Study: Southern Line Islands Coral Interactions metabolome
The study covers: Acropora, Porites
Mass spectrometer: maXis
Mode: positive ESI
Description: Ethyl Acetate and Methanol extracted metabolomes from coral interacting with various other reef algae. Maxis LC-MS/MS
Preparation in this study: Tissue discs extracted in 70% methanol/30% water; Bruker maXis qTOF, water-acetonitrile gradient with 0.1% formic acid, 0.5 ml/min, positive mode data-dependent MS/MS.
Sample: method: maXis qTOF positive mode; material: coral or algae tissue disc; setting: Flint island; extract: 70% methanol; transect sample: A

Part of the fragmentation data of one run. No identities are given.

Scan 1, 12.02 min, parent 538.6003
107.086 76
159.128 68
159.963 62
163.077 55
175.115 49
193.081 51
197.979 56
205.105 56
221.117 49
223.101 53
226.943 54
236.129 52
268.302 56
270.313 82
282.315 84
283.316 69
286.308 79
301.178 54
371.238 82
392.290 60
403.331 61
469.232 61
479.287 65
483.536 55
495.279 74
514.287 51
520.581 100
536.584 76

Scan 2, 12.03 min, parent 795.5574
97.859 55
115.075 68
130.067 55
181.198 62
226.952 80
270.968 63
277.172 65
279.202 55
302.135 62
315.177 55
319.222 55
329.079 58
329.133 62
362.923 100
381.136 72
409.247 61
445.378 58
452.259 59
455.312 61
465.222 58
531.430 61
540.410 56
595.296 56
687.484 59
770.872 56
774.905 62
791.576 61
793.599 56

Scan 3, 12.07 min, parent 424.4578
95.084 16
109.065 16
120.082 16
125.026 17
155.067 15
172.170 100
173.173 16
179.103 14
190.177 14
193.078 16
200.204 34
205.150 17
215.030 15
218.082 14
223.092 18
226.946 20
228.235 14
237.108 32
245.097 17
249.114 16
276.117 14
286.336 18
309.164 22
325.159 14
338.138 19
352.106 16
379.334 15
409.327 16

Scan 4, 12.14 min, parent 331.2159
97.064 80
111.048 69
119.083 89
133.100 98
147.177 38
150.135 38
152.088 89
162.092 84
166.847 31
173.056 60
186.849 40
198.130 78
205.082 100
208.005 58
240.266 80
252.778 60
254.150 98
261.136 24
265.097 71
287.156 87
290.101 80
312.195 100
328.816 67
329.169 53
329.202 73
329.682 24

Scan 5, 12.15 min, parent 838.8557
132.964 12
137.059 18
158.965 13
175.128 14
198.960 14
226.953 74
253.145 12
289.142 15
294.942 25
362.927 71
363.191 13
363.928 24
399.223 19
430.917 100
432.922 13
435.036 13
437.208 13
447.653 12
483.252 14
498.901 58
499.905 13
507.140 13
524.602 22
526.436 13
671.293 13
760.787 12
786.924 13
835.608 16

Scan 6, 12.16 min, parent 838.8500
156.137 16
158.964 20
177.112 13
226.951 44
245.078 17
257.074 13
267.124 13
270.972 15
294.937 17
335.231 16
351.104 16
362.929 100
374.197 13
426.698 14
429.148 14
430.915 70
431.935 22
438.104 14
439.868 13
498.908 16
566.892 22
571.478 14
579.265 13
634.869 13
695.906 15
702.912 15
704.443 14
835.617 33

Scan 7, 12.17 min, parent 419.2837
113.060 41
142.079 37
158.968 47
165.096 35
193.079 42
193.103 35
213.111 39
217.084 39
233.077 45
233.144 35
241.007 40
249.089 42
253.044 35
263.160 34
293.145 49
298.287 42
307.183 35
317.200 66
323.274 39
333.183 41
333.241 37
342.261 37
358.179 42
391.140 35
404.261 36
417.257 96
417.286 58
417.331 100

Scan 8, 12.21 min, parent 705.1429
158.964 21
181.086 6
188.110 6
195.102 6
226.952 100
227.955 8
228.202 6
293.211 6
294.936 14
339.736 8
345.194 6
362.927 24
366.990 6
370.943 7
381.191 6
394.750 6
420.892 7
430.921 7
473.423 7
498.913 7
521.588 6
557.336 6
571.368 8
641.349 6
700.950 6
701.562 7
703.420 7
705.134 41

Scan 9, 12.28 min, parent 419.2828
151.081 46
161.015 56
167.102 59
199.115 46
209.083 54
213.007 61
215.136 50
220.171 49
221.114 47
278.142 49
279.152 47
283.117 47
283.264 44
294.149 58
317.160 49
321.146 49
335.177 54
359.208 47
359.291 49
359.873 48
361.184 44
361.229 47
363.229 44
391.180 52
402.307 71
417.245 59
417.295 100
417.359 68

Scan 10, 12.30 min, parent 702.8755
90.978 7
158.966 12
159.966 7
174.959 7
225.107 7
226.952 100
228.954 12
243.939 6
251.129 7
294.941 15
295.188 6
311.134 7
324.191 8
362.930 45
367.215 7
429.156 8
430.906 9
433.289 6
473.397 6
487.308 6
495.899 6
498.905 13
533.828 7
541.369 7
554.380 7
634.879 7
671.928 7
699.970 8

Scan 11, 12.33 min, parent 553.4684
124.117 25
155.107 23
158.965 50
190.152 27
212.090 27
216.921 49
226.248 21
226.955 22
254.282 24
268.299 23
282.316 100
285.125 21
289.254 23
295.054 22
325.168 24
347.186 23
363.244 21
392.089 22
432.891 21
464.518 47
465.518 29
519.313 22
533.345 23
550.596 37
551.356 51
551.460 25
551.642 31
553.462 87

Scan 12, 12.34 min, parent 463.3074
109.108 34
111.038 38
177.135 40
193.081 36
203.131 34
251.119 40
255.118 36
257.118 34
261.079 37
288.158 34
291.115 34
291.227 43
307.147 36
307.186 45
331.271 46
339.167 34
350.297 33
395.224 34
401.253 35
401.297 46
402.227 34
403.205 50
403.305 39
407.376 41
416.278 39
461.271 100
461.326 95
461.355 46

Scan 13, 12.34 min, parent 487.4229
125.017 27
137.097 34
189.157 30
193.081 27
201.162 34
206.075 29
226.945 42
252.123 27
269.199 34
333.208 31
335.176 29
345.234 33
367.356 31
374.123 30
399.318 45
401.335 30
421.296 27
428.175 27
429.267 37
429.336 31
430.282 27
441.292 33
471.351 37
485.296 39
485.344 45
485.394 100
485.452 32
485.791 32

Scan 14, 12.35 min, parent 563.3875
145.115 10
158.964 43
177.164 8
184.092 8
207.065 9
214.249 9
219.129 8
226.952 100
229.044 9
231.096 8
232.145 8
235.102 8
263.156 14
312.181 8
358.186 10
377.233 9
387.276 9
403.121 8
406.344 8
415.340 9
461.281 8
501.278 9
506.324 10
515.325 9
560.488 14
561.259 12
561.354 18
561.443 9

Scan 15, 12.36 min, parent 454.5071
97.101 16
116.053 15
123.076 17
136.082 20
169.050 17
169.083 16
170.188 17
208.060 19
230.250 28
247.198 16
254.286 54
265.168 23
282.316 16
288.239 16
304.871 17
310.341 21
330.206 17
384.192 17
385.203 19
386.254 20
389.237 20
393.220 17
437.491 25
451.370 20
452.352 16
452.420 17
452.481 26
454.506 100

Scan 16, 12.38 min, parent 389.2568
108.057 9
123.038 11
148.050 8
165.096 8
179.098 9
179.989 7
183.776 9
188.986 9
195.102 9
201.077 13
207.093 8
239.153 8
251.096 11
251.131 9
251.175 10
255.102 8
257.067 10
303.843 12
304.228 9
313.215 11
323.178 9
333.194 10
361.209 8
371.222 10
371.264 9
374.277 9
387.236 13
389.252 100

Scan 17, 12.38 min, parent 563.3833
158.963 18
161.054 7
163.145 7
194.194 6
208.211 7
226.921 7
226.951 100
227.955 21
235.120 6
238.157 8
252.157 7
252.277 7
261.174 6
277.146 11
293.175 6
307.221 7
333.298 7
361.054 7
377.220 6
415.234 6
417.349 6
417.411 7
449.206 6
503.290 8
561.334 26
561.390 9
561.423 10
563.375 41

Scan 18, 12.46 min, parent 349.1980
119.007 40
123.080 43
163.079 41
165.080 33
165.098 51
167.063 44
181.077 63
203.100 47
203.142 43
208.229 8
208.910 14
210.126 78
213.012 48
223.095 56
233.052 37
247.126 51
249.123 45
250.217 37
263.166 33
278.135 35
291.230 47
294.179 22
301.191 34
303.219 43
333.157 43
347.159 52
347.193 100
347.249 51

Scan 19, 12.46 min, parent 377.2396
107.087 15
107.966 43
123.051 17
137.052 15
163.074 19
165.085 15
175.958 16
179.108 19
193.087 30
195.087 18
195.105 15
205.083 16
216.990 14
220.100 16
223.178 21
231.070 21
255.230 16
257.166 15
289.172 17
293.098 15
317.102 18
319.150 19
319.228 16
375.171 23
375.212 28
375.245 100
375.283 15
375.356 15

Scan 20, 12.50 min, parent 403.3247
165.053 33
193.087 25
198.997 25
209.080 28
213.111 28
231.103 29
232.070 26
255.157 22
273.106 23
274.156 31
279.085 31
283.264 94
289.122 25
304.180 26
306.221 26
313.201 42
329.181 31
331.207 65
333.172 28
335.139 29
338.204 32
347.146 26
347.268 25
359.276 25
382.318 33
385.168 31
388.265 23
403.320 100

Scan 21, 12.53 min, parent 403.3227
122.026 19
123.044 19
135.005 20
137.132 21
154.879 20
193.081 19
195.072 24
209.089 19
211.097 18
223.143 22
226.764 18
233.123 21
263.163 19
273.109 23
273.162 21
283.264 100
284.268 36
306.315 21
307.144 21
313.194 20
315.188 20
316.185 19
335.162 20
335.216 19
345.235 18
347.167 21
401.205 21
401.297 19

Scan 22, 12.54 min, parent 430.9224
90.977 12
107.008 13
135.044 16
148.091 13
158.965 84
188.979 13
224.879 14
226.952 24
245.184 12
265.262 16
282.165 16
287.202 13
293.210 16
311.293 100
312.297 30
313.194 13
319.162 14
349.191 15
354.189 13
359.218 14
371.168 13
371.222 14
383.248 16
387.209 23
411.249 14
429.289 22
429.312 15
429.333 22

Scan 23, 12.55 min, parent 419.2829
113.062 19
123.040 17
142.060 19
208.097 17
211.131 17
216.922 15
223.089 15
233.089 26
236.137 16
237.151 19
251.122 15
265.029 22
283.105 23
301.181 17
308.160 19
331.248 21
349.161 18
359.242 17
361.225 17
361.266 19
363.217 16
375.280 18
401.285 16
402.294 17
403.324 16
404.304 16
417.298 42
419.278 100

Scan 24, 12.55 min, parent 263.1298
128.975 36
129.005 39
132.077 41
136.085 39
147.076 60
151.864 36
162.975 43
175.064 34
181.989 32
199.053 35
204.136 32
211.840 41
219.852 100
229.847 35
261.161 15

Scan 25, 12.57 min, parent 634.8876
137.064 8
153.054 8
158.964 8
226.951 100
247.840 7
272.202 7
273.224 9
281.173 7
283.102 7
294.942 13
296.990 8
342.216 8
349.253 7
362.927 49
365.241 7
426.228 7
430.908 30
431.928 17
451.129 7
461.357 7
497.226 9
523.599 8
563.365 9
596.505 7
631.459 7
631.535 10
632.436 13
632.541 7

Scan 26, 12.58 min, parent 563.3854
132.977 10
136.050 8
158.964 35
167.065 8
180.112 8
182.860 8
191.100 8
205.161 10
222.920 9
223.166 10
225.055 8
226.952 100
227.964 8
243.942 8
256.267 9
263.153 8
267.162 8
335.190 10
379.295 9
462.362 9
471.437 9
484.411 9
527.806 9
532.875 9
538.214 9
549.455 9
561.330 20
561.460 11

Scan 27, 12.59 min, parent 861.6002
174.946 12
186.128 11
196.051 11
207.025 10
221.028 11
270.980 9
295.109 9
336.263 10
337.216 11
413.271 10
419.236 10
420.198 10
437.879 9
447.897 9
480.272 10
481.150 11
520.921 10
522.588 28
575.849 11
586.983 10
621.411 11
655.341 10
727.958 10
827.522 10
858.615 18
859.534 13
859.631 16
861.589 100

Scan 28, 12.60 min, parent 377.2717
99.078 67
106.078 60
134.095 66
139.113 56
149.086 53
223.101 49
249.111 60
253.129 44
255.239 74
261.146 46
262.157 70
263.170 51
264.168 56
265.185 63
292.162 49
301.154 69
315.142 60
315.195 50
317.208 59
319.186 47
321.234 100
331.191 49
357.200 66
359.178 51
363.168 57
375.239 66
375.295 71
375.368 61

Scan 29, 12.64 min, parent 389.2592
139.061 92
152.119 67
166.082 57
184.011 54
188.985 60
202.210 100
215.015 71
221.857 83
236.131 70
249.118 56
265.103 81
276.160 76
287.145 89
293.139 86
301.153 56
316.167 56
326.261 68
328.155 56
329.382 59
331.266 54
332.263 68
333.209 70
342.205 70
345.245 56
373.219 57
387.195 71
387.225 67
387.250 60

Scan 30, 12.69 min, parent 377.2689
95.085 36
106.953 51
107.966 62
120.991 37
145.046 38
153.051 38
179.143 37
186.128 36
193.085 65
196.972 51
223.092 36
249.132 51
256.235 40
264.168 44
265.139 46
280.200 36
289.196 38
306.179 63
317.173 38
319.168 40
320.196 46
333.175 46
335.223 39
361.194 41
362.303 37
375.237 100
375.331 49
377.265 92

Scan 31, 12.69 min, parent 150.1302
104.046 33
106.065 62
107.073 59
108.069 47
118.066 41
119.060 95
120.085 58
121.083 54
133.071 48
133.088 21
133.091 51
134.093 39
134.111 51
135.104 100
136.110 46
139.063 53

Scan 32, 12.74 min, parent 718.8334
92.859 33
149.144 29
158.966 26
179.101 25
221.138 23
226.951 100
242.922 54
243.934 28
260.166 27
301.188 28
311.930 35
335.144 23
337.132 28
371.150 24
377.202 24
378.897 32
379.926 38
390.211 27
430.860 23
446.891 27
455.180 26
473.245 25
518.398 23
538.390 29
553.396 26
581.312 24
715.535 36
716.405 23

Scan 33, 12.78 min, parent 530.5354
123.042 54
123.153 25
137.057 25
137.129 43
158.965 35
183.062 26
193.087 25
226.954 40
243.936 27
257.083 26
277.177 40
293.184 25
315.177 25
329.245 26
333.219 25
371.160 29
376.190 27
427.249 28
444.077 26
457.412 36
461.310 28
469.372 27
487.342 30
527.263 26
527.514 32
528.282 27
528.424 29
528.553 100

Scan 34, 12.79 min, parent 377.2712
107.970 35
123.115 37
127.037 30
158.965 33
175.107 27
197.115 19
209.109 30
221.111 27
225.115 27
234.172 33
249.117 20
251.119 36
261.188 28
261.880 24
267.091 24
289.136 22
289.172 33
291.149 21
291.204 24
307.207 30
308.811 46
319.232 25
321.202 33
331.253 21
335.202 27
361.210 30
375.182 21
375.244 100

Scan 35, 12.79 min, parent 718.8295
90.982 63
107.048 50
158.968 80
226.954 100
227.952 49
242.927 89
243.938 76
270.976 54
273.103 58
277.137 49
281.027 60
311.197 56
311.933 65
349.196 52
362.922 68
370.870 61
379.951 50
406.223 51
417.331 61
421.190 56
451.168 56
503.288 74
546.349 50
580.837 51
600.289 56
715.601 83
716.395 61
716.813 64

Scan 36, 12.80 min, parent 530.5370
111.007 33
158.966 98
183.068 34
226.953 42
237.164 34
245.038 37
251.101 39
263.135 36
275.196 36
277.151 60
277.181 34
284.156 33
293.171 33
333.260 37
347.287 33
385.317 34
387.340 39
443.420 40
446.287 40
461.547 34
463.319 40
488.311 34
495.311 34
507.599 36
513.375 36
527.372 43
527.451 34
528.547 100

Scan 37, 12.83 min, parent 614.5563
99.047 56
191.035 49
205.045 61
226.955 43
235.127 43
254.141 63
258.145 45
275.051 48
295.127 53
303.199 49
319.144 51
343.241 45
359.208 48
401.316 47
417.291 50
417.376 47
435.268 48
513.309 44
547.471 44
550.498 44
557.863 49
560.551 46
568.794 53
584.378 50
604.403 50
611.521 44
612.408 73
612.504 100

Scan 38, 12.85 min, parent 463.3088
67.032 26
164.087 28
190.094 29
191.147 23
193.091 23
207.036 23
223.000 23
234.032 23
234.130 30
237.148 26
319.190 23
329.238 23
331.216 29
333.157 35
360.941 28
374.332 24
401.262 55
409.202 23
416.278 24
419.272 23
435.703 24
440.373 26
444.344 24
461.213 42
461.276 41
461.321 35
461.355 67
463.305 100

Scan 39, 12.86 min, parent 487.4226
109.065 34
158.967 63
175.070 37
177.092 34
218.088 63
221.087 43
226.782 38
237.108 34
249.155 34
261.141 47
263.160 33
301.143 37
329.198 33
343.274 42
344.071 35
349.147 46
358.243 38
369.128 36
375.164 35
394.449 37
414.190 34
425.276 37
429.335 37
431.352 41
457.336 38
484.504 34
485.350 65
485.394 100

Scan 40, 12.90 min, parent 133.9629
62.070 21
105.060 21
106.066 23
107.070 25
112.127 18
118.877 27
120.082 100
120.871 23
121.089 72
132.073 23

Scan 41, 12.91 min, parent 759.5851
226.953 55
260.250 17
263.138 19
265.098 18
276.949 18
279.089 19
337.203 17
352.902 26
362.931 26
365.197 19
420.899 28
423.043 18
430.898 17
438.763 18
461.428 19
468.888 18
490.411 17
522.594 35
522.748 20
523.610 20
689.574 19
719.606 17
756.623 17
757.431 24
757.570 21
757.619 26
757.734 17
759.575 100

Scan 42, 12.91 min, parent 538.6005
97.107 17
135.005 16
167.102 20
189.059 15
216.182 16
226.946 14
254.286 30
258.279 14
267.117 16
268.311 20
282.316 34
286.307 14
291.221 15
303.223 15
335.188 15
354.097 16
367.239 14
393.699 15
403.209 14
426.333 17
437.272 17
449.287 15
495.267 14
520.588 15
521.584 20
536.574 22
537.021 14
538.593 100

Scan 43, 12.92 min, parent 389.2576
93.072 67
121.965 65
123.109 71
133.960 62
136.118 73
149.023 62
151.108 67
151.147 79
177.093 61
183.097 70
221.852 64
229.117 85
248.105 73
261.143 83
268.267 61
275.153 65
277.137 68
291.191 67
302.184 64
303.230 59
321.131 100
326.284 61
331.145 59
331.203 61
352.264 74
355.225 61
387.208 62
387.243 92

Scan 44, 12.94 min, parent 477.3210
90.976 23
123.054 32
125.055 19
133.983 20
135.002 31
158.975 20
177.093 23
249.105 30
264.130 19
292.190 19
301.216 20
303.157 20
305.202 22
319.219 30
321.067 18
321.249 19
333.208 18
335.193 20
371.219 19
388.236 18
408.354 23
418.303 19
419.315 18
463.657 19
475.299 100
475.343 41
475.360 36
475.371 42

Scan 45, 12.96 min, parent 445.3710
107.968 34
111.118 42
158.970 30
165.050 34
174.013 33
174.938 56
178.986 33
207.116 32
235.124 35
261.069 38
263.060 31
277.155 44
305.132 30
309.087 35
311.302 35
315.188 34
327.161 33
345.131 31
353.250 33
355.190 32
358.318 78
375.219 47
385.222 34
387.217 50
389.268 49
443.228 64
443.304 54
445.365 100

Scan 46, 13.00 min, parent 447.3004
107.968 28
108.084 29
121.065 27
125.119 29
139.082 30
173.082 28
173.121 34
177.090 27
179.106 32
181.053 27
192.078 29
206.101 26
241.035 29
265.107 41
278.138 28
303.229 28
305.239 26
333.171 30
361.245 28
387.301 30
390.305 27
401.712 28
443.368 30
445.189 32
445.253 42
445.284 74
445.328 61
445.366 100

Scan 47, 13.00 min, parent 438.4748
107.099 37
121.061 28
123.041 31
127.091 38
141.092 36
161.138 30
165.086 28
179.069 29
193.081 36
200.195 27
207.096 26
207.145 27
209.077 58
214.215 27
224.158 43
228.150 34
242.248 31
249.107 28
251.131 29
279.151 26
303.115 33
323.130 29
329.180 30
369.155 39
370.755 28
379.253 27
436.279 30
438.471 100

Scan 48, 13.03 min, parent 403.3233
76.032 20
125.060 27
132.096 20
137.060 18
139.033 21
161.090 25
168.042 24
175.136 25
182.100 20
221.120 22
223.137 20
249.139 18
254.007 20
265.140 18
275.156 20
283.262 100
285.281 19
314.217 27
331.210 32
337.111 19
340.364 20
344.237 21
345.202 21
348.256 19
361.343 22
399.756 24
400.290 19
401.244 28

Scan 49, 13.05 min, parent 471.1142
116.054 23
121.070 24
123.076 21
132.988 27
135.002 61
158.963 37
165.086 24
172.115 100
180.898 27
204.095 22
221.029 30
227.259 22
236.138 25
238.084 22
258.279 25
287.089 25
293.065 21
297.195 25
333.289 22
353.168 21
357.152 22
387.312 21
403.286 22
416.243 21
429.284 21
455.347 21
469.503 31
471.107 27

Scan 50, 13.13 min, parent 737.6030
135.038 11
158.965 23
207.134 11
209.084 12
226.953 79
228.960 11
232.112 14
235.062 19
236.074 16
242.930 22
253.071 100
254.083 14
279.092 12
289.143 12
315.199 12
341.161 14
361.308 12
362.924 25
412.862 12
430.909 29
432.900 14
498.903 24
521.912 12
554.314 12
572.830 12
603.077 12
735.415 12
735.487 21

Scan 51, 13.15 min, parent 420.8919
90.977 19
102.070 20
128.948 24
158.965 67
178.087 26
193.116 19
216.919 76
218.930 37
220.102 28
226.951 75
235.138 20
251.134 23
276.232 21
277.149 24
285.066 19
309.111 19
323.173 27
335.179 20
352.072 19
352.187 20
354.181 30
357.293 20
361.171 28
401.288 33
419.271 100
419.307 50
419.321 28
419.333 35
